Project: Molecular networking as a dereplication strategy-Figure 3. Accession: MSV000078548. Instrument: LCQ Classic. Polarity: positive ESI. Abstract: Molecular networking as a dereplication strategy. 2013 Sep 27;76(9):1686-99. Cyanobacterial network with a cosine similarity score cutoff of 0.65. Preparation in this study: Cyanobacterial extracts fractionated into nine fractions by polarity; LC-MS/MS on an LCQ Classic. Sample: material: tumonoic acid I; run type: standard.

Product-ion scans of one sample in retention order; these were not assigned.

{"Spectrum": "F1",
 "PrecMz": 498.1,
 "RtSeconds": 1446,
 "mz": [223.7,251.8,344.0,365.9,451.8],
 "intensity": [7.3,50.4,11.4,100.0,6.0]}

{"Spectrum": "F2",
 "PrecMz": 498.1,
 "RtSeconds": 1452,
 "mz": [223.8,251.8,344.0,365.9,451.9,479.9],
 "intensity": [6.6,51.4,10.8,100.0,5.3,3.2]}

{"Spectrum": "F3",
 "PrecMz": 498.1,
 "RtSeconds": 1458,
 "mz": [223.8,251.8,344.0,365.9,451.9],
 "intensity": [6.6,48.7,13.7,100.0,5.3]}

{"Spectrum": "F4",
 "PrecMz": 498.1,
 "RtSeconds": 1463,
 "mz": [223.8,251.8,344.0,365.9,452.0],
 "intensity": [8.6,64.6,15.5,100.0,9.5]}

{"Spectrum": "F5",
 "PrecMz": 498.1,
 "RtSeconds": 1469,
 "mz": [223.8,251.8,344.0,365.9,451.9],
 "intensity": [9.6,47.6,11.9,100.0,7.7]}

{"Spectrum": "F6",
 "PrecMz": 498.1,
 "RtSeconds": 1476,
 "mz": [223.7,251.8,344.0,365.9,452.0,479.7],
 "intensity": [8.1,59.9,12.0,100.0,6.7,3.3]}

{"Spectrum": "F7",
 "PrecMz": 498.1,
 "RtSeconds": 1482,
 "mz": [223.8,251.8,344.0,365.9,451.9],
 "intensity": [9.1,61.0,13.7,100.0,5.5]}

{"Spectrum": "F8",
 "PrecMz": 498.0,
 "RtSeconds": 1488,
 "mz": [223.8,251.8,344.0,365.9,451.8],
 "intensity": [10.4,63.4,14.2,100.0,4.5]}

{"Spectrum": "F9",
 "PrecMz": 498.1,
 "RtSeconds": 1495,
 "mz": [223.7,251.8,344.0,365.9,452.0,479.8],
 "intensity": [5.6,63.8,14.6,100.0,5.2,3.8]}

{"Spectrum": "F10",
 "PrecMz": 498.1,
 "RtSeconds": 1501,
 "mz": [223.7,251.8,344.0,365.9,384.0,451.9],
 "intensity": [6.0,45.2,11.8,100.0,3.5,5.7]}

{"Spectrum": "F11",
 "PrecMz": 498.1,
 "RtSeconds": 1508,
 "mz": [223.7,251.8,344.0,365.9,452.0,479.8],
 "intensity": [6.2,50.4,13.4,100.0,9.2,3.3]}

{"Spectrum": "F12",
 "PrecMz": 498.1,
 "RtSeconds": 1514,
 "mz": [223.8,251.8,344.0,365.9,452.1,479.9],
 "intensity": [6.3,59.7,11.9,100.0,3.2,3.7]}

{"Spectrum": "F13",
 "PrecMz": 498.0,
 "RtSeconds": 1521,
 "mz": [223.7,251.8,344.0,365.9,451.8,479.8],
 "intensity": [9.5,54.9,14.9,100.0,5.1,5.7]}

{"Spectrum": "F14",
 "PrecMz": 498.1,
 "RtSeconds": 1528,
 "mz": [223.7,251.8,344.0,365.9,480.0],
 "intensity": [7.3,51.0,11.0,100.0,3.4]}

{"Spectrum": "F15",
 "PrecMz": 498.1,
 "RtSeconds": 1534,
 "mz": [223.8,251.8,344.0,365.8,452.0,479.8],
 "intensity": [6.6,55.0,12.2,100.0,6.7,4.1]}

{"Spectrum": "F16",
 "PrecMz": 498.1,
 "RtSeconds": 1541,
 "mz": [223.7,251.8,344.0,365.9,451.8],
 "intensity": [6.6,50.3,10.6,100.0,3.8]}

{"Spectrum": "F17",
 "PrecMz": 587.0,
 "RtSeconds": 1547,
 "mz": [358.7,471.8,473.0,478.0,482.4,501.5,503.8,508.6,512.1,513.3,587.1],
 "intensity": [4.7,13.4,100.0,9.2,7.1,4.5,15.8,9.0,4.4,11.9,5.3]}

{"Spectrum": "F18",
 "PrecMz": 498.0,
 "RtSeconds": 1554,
 "mz": [223.8,251.8,344.0,365.9,451.9],
 "intensity": [6.7,59.3,14.4,100.0,4.8]}

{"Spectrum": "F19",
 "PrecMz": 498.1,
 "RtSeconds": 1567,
 "mz": [223.8,251.8,344.0,365.9,451.9,479.8],
 "intensity": [5.7,51.2,16.3,100.0,7.4,4.2]}

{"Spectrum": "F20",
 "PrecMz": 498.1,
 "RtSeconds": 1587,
 "mz": [223.7,251.8,343.9,365.9,452.0,480.1],
 "intensity": [8.3,60.2,17.3,100.0,12.0,8.5]}

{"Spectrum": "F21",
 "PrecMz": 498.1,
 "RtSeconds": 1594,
 "mz": [223.6,251.9,343.9,365.3,365.9,452.0],
 "intensity": [7.7,62.5,14.3,4.2,100.0,5.7]}

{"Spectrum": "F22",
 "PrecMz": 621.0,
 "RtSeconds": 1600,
 "mz": [329.5,357.7,368.5,375.8,392.9,505.6,507.0,519.7,527.9,529.8,540.0,541.0,542.4,543.9,547.0,565.0],
 "intensity": [7.5,24.0,9.6,27.4,37.4,24.2,100.0,3.9,10.0,85.2,5.0,12.6,9.5,12.9,64.1,16.9]}

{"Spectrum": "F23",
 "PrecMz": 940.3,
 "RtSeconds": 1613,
 "mz": [503.1,521.1,553.0,663.1,689.2,707.1,708.3,770.1,808.2,872.1,878.2,879.2,890.3,891.2,894.3,895.4,904.2,905.2,908.2,909.2,922.1,923.2],
 "intensity": [3.2,5.2,7.1,10.1,7.2,9.4,3.2,6.4,23.2,12.9,10.2,3.3,55.8,5.6,11.6,5.6,42.7,4.3,14.7,4.3,100.0,15.9]}

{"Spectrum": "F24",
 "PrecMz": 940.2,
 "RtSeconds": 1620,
 "mz": [553.1,663.1,689.2,707.1,770.1,808.1,840.0,872.2,876.2,878.1,890.2,891.2,894.2,895.4,904.2,908.2,922.2,923.3],
 "intensity": [10.3,6.1,3.6,10.5,9.8,19.6,3.4,18.5,4.3,7.5,56.4,3.3,12.3,4.2,37.3,10.9,100.0,8.6]}

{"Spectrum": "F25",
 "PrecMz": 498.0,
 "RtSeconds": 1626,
 "mz": [222.9,223.8,251.7,279.2,279.9,315.8,344.0,365.3,365.9,393.3,393.9,451.9,452.6,453.2,480.0],
 "intensity": [3.2,4.1,35.8,12.6,85.2,12.8,4.9,4.1,56.2,9.7,100.0,8.7,3.3,3.5,3.3]}

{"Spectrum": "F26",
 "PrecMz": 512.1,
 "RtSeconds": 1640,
 "mz": [223.8,251.1,251.8,358.0,365.9,452.1],
 "intensity": [11.4,4.3,100.0,12.2,99.7,3.7]}

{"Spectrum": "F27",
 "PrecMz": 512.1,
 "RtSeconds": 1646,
 "mz": [223.8,251.8,357.9,365.9,403.0,422.0,462.2,480.1,485.6,495.3],
 "intensity": [24.2,100.0,8.2,87.1,7.4,8.2,14.8,3.2,10.8,5.6]}

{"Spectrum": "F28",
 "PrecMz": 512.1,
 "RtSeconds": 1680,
 "mz": [251.6,279.8,330.0,393.9],
 "intensity": [12.1,100.0,8.9,78.6]}

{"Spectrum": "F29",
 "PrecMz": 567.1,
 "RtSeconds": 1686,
 "mz": [223.6,251.8,365.9,383.9,413.0,549.2],
 "intensity": [6.4,48.1,100.0,56.4,5.7,9.3]}

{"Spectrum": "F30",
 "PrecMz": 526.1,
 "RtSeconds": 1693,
 "mz": [223.7,251.8,365.9,372.1],
 "intensity": [12.0,98.2,100.0,14.7]}

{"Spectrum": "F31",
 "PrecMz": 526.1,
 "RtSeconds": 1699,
 "mz": [223.7,251.8,365.9,372.0],
 "intensity": [15.7,100.0,99.4,12.8]}

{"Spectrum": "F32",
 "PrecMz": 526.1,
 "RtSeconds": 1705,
 "mz": [223.8,251.9,365.9,372.0,383.9],
 "intensity": [9.0,80.2,100.0,11.7,6.1]}

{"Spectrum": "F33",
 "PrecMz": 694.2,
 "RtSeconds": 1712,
 "mz": [289.2,479.8,480.4,481.4,482.1,489.4,561.8,577.2,578.2,595.0,596.0,622.2,650.7,694.1],
 "intensity": [3.3,15.3,2.6,3.2,14.8,2.6,6.8,26.1,7.7,80.5,21.9,3.7,3.6,100.0]}

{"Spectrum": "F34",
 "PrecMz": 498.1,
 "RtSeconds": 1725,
 "mz": [223.7,251.8,343.9,365.9,370.5,417.9,451.9,480.1],
 "intensity": [3.5,45.9,9.4,100.0,10.2,10.1,5.6,7.3]}

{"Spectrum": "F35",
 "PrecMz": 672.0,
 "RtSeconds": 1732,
 "mz": [256.7,328.9,363.5,441.8,444.2,445.3,448.9,478.1,529.7,554.4,555.2,572.9,654.3],
 "intensity": [5.4,5.3,11.1,7.8,4.2,11.7,3.4,7.8,14.2,13.6,39.6,100.0,4.8]}

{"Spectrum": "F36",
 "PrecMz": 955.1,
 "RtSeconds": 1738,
 "mz": [652.6,749.7,835.6,856.7,868.8,886.4,890.8,891.7,896.9,909.0,910.0,936.6,953.0],
 "intensity": [3.6,7.8,7.9,6.2,3.3,8.8,9.7,5.9,7.5,88.4,100.0,5.7,11.2]}

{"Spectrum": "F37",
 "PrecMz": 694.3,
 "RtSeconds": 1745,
 "mz": [275.0,410.5,479.8,482.1,577.0,578.4,587.3,595.0,596.2,612.8,621.4,622.2,623.2,625.9,694.1],
 "intensity": [3.1,3.0,5.5,10.7,26.5,6.8,4.1,56.4,25.5,5.3,6.3,6.0,2.4,3.4,100.0]}

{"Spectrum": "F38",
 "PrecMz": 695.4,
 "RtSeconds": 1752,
 "mz": [299.4,479.9,482.9,483.9,488.1,496.1,559.3,577.2,578.1,595.5,596.3,597.0,623.3,632.2,649.9,653.2,659.1,678.1,695.3],
 "intensity": [8.7,27.1,44.0,6.9,4.8,7.5,7.8,9.6,6.4,95.8,21.0,59.9,18.5,11.6,4.2,21.9,7.1,11.9,100.0]}

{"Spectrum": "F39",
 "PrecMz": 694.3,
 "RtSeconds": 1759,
 "mz": [292.3,353.0,362.9,380.8,480.0,481.3,482.2,577.0,578.0,595.1,596.0,622.1,623.5,676.2,694.2],
 "intensity": [2.5,3.2,4.1,5.9,2.4,4.6,10.8,37.4,26.0,73.5,27.6,15.1,2.2,2.8,100.0]}

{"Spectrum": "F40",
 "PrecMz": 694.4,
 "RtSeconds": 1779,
 "mz": [482.1,549.2,558.2,567.4,577.1,578.1,587.4,595.0,596.0,609.4,622.0,623.2,648.5,694.2],
 "intensity": [24.7,2.0,1.6,1.9,17.5,5.1,2.7,48.6,21.9,5.8,1.5,4.0,3.5,100.0]}

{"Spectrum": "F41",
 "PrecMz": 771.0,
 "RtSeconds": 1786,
 "mz": [292.0,409.3,497.0,542.3,543.3,619.1,656.2,657.2,707.1,708.2,724.9,726.2,727.5,771.3],
 "intensity": [3.5,8.4,16.6,9.0,12.9,7.5,80.0,33.7,100.0,11.7,6.5,38.8,8.6,17.9]}

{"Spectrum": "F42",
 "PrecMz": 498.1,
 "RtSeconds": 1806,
 "mz": [223.6,251.9,365.9,451.8,479.8],
 "intensity": [8.4,100.0,84.0,18.5,6.3]}

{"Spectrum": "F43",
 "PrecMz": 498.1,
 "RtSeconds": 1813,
 "mz": [223.5,251.2,251.9,343.8,365.9,384.2,452.3,452.9,479.9],
 "intensity": [6.4,7.6,51.9,14.4,100.0,3.7,8.9,3.2,12.3]}

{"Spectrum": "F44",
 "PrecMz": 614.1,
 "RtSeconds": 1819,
 "mz": [223.5,251.8,269.8,343.8,365.9,424.1,460.0,480.0,497.9],
 "intensity": [11.4,100.0,3.1,5.1,86.1,3.5,43.0,3.8,33.5]}

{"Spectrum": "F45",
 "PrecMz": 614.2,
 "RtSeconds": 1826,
 "mz": [223.8,251.3,251.9,365.8,424.0,451.3,459.8,498.0,529.5,534.4],
 "intensity": [4.8,20.6,44.9,100.0,8.7,9.2,36.5,22.1,3.7,4.1]}

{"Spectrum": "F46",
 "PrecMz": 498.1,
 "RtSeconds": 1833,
 "mz": [251.9,331.1,344.0,365.9,452.0],
 "intensity": [58.3,3.1,16.9,100.0,14.9]}

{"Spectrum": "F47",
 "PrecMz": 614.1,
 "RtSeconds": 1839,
 "mz": [223.3,224.1,251.8,327.2,365.9,384.1,424.3,460.1,480.0,498.1,549.9],
 "intensity": [4.3,8.9,100.0,7.1,43.7,12.8,8.3,19.2,8.2,15.7,4.0]}

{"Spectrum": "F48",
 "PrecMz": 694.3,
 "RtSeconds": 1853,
 "mz": [453.0,479.0,479.7,480.7,482.1,483.2,552.2,577.2,578.1,594.0,595.1,595.9,622.4,648.7,649.3,694.2],
 "intensity": [3.0,1.8,2.1,2.6,8.7,1.9,3.1,28.6,14.0,5.4,55.5,34.6,3.8,4.0,1.7,100.0]}

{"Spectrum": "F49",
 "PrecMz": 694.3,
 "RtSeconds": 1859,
 "mz": [332.3,341.1,480.1,482.0,577.1,578.0,595.0,596.1,622.5,626.1,694.2],
 "intensity": [2.9,4.5,2.5,27.9,17.4,9.7,80.7,13.1,7.3,6.8,100.0]}

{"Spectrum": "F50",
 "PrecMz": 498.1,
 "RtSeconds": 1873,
 "mz": [223.5,251.8,344.0,365.9,383.8,395.6,452.3,463.8,480.1],
 "intensity": [20.7,43.8,5.5,100.0,6.5,4.1,8.2,11.1,12.5]}

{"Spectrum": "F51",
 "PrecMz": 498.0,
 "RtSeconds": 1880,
 "mz": [223.2,223.8,241.1,250.9,251.8,292.9,344.0,365.9,438.2,451.9,479.7],
 "intensity": [8.5,5.1,9.5,6.7,38.3,15.5,13.9,100.0,14.2,13.2,10.6]}

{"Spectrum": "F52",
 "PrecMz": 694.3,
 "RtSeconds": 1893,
 "mz": [308.7,344.4,367.5,480.1,482.1,483.1,576.9,577.9,594.2,595.0,596.1,622.1,650.0,658.4,659.4,675.8,694.1],
 "intensity": [5.9,3.5,3.2,10.3,9.2,8.1,30.3,30.3,38.2,89.8,47.6,6.9,6.7,5.4,8.6,4.9,100.0]}

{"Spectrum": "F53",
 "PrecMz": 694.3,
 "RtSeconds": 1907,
 "mz": [336.9,456.3,466.8,480.0,482.0,483.0,576.9,578.1,594.9,596.1,621.9,631.1,647.2,648.2,648.8,667.3,676.2,692.6,694.2],
 "intensity": [3.1,3.3,1.6,2.1,19.6,8.5,12.2,10.5,38.7,46.9,4.8,1.9,1.5,4.4,4.4,2.1,2.8,5.9,100.0]}

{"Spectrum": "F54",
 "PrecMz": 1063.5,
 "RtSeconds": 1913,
 "mz": [340.0,361.8,406.3,440.1,475.8,489.9,512.0,520.0,525.9,529.8,544.1,566.0,670.3,706.1,991.2,1009.3,1027.1,1045.2,1063.3],
 "intensity": [1.8,4.2,3.0,1.5,5.5,1.6,2.6,25.8,8.3,4.1,3.2,8.6,7.3,25.1,35.5,1.5,2.3,2.5,100.0]}

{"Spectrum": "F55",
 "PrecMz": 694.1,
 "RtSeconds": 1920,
 "mz": [441.9,480.0,482.0,557.5,577.2,595.1,622.1,694.2],
 "intensity": [4.4,11.8,19.4,4.7,39.1,100.0,4.2,54.2]}

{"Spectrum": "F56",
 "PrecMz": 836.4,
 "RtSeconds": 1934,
 "mz": [409.1,437.8,561.3,578.4,606.9,775.3,792.0,800.5,801.3,817.1,818.2,836.3],
 "intensity": [1.0,2.9,1.3,0.9,0.6,0.7,3.0,4.5,17.7,1.8,1.5,100.0]}

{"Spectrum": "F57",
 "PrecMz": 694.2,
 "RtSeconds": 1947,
 "mz": [318.8,413.6,482.2,483.0,522.1,577.2,578.3,595.1,596.1,622.1,692.7,694.2],
 "intensity": [9.1,3.5,6.1,3.7,4.6,27.1,8.5,100.0,39.4,5.5,10.2,94.2]}

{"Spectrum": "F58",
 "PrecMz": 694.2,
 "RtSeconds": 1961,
 "mz": [232.4,461.7,482.1,482.7,509.2,552.8,563.6,577.1,577.9,595.0,596.1,622.2,676.3,694.2],
 "intensity": [2.7,4.2,15.6,7.7,2.6,3.4,15.2,35.2,14.2,82.0,13.9,11.2,5.9,100.0]}

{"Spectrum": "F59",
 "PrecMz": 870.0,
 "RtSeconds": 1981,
 "mz": [308.7,441.9,469.6,492.1,519.9,591.0,591.9,644.0,648.6,785.4,824.1,825.4],
 "intensity": [5.2,3.5,6.4,9.4,7.3,100.0,26.9,15.3,10.6,18.3,15.1,15.1]}

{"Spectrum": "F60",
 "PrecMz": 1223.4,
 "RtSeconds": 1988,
 "mz": [548.3,913.3,944.6,945.2,1223.2],
 "intensity": [13.3,8.5,4.1,43.8,100.0]}

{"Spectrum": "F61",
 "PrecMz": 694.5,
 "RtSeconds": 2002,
 "mz": [459.5,480.1,482.0,483.3,557.7,577.1,595.0,596.3,621.9,622.9,694.2],
 "intensity": [4.6,2.3,6.2,6.3,2.9,8.0,76.0,30.5,2.3,2.6,100.0]}

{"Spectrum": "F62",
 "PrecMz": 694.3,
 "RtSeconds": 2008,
 "mz": [413.9,479.9,482.2,482.9,576.9,578.0,595.1,596.0,613.1,622.4,694.1],
 "intensity": [2.8,5.6,26.3,4.4,28.7,14.9,93.9,48.2,10.4,6.9,100.0]}

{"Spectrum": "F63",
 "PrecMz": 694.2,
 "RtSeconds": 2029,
 "mz": [479.8,482.1,495.3,577.0,595.0,596.2,622.1,648.1,694.2],
 "intensity": [7.6,11.1,4.3,61.6,100.0,18.3,9.0,3.0,74.1]}
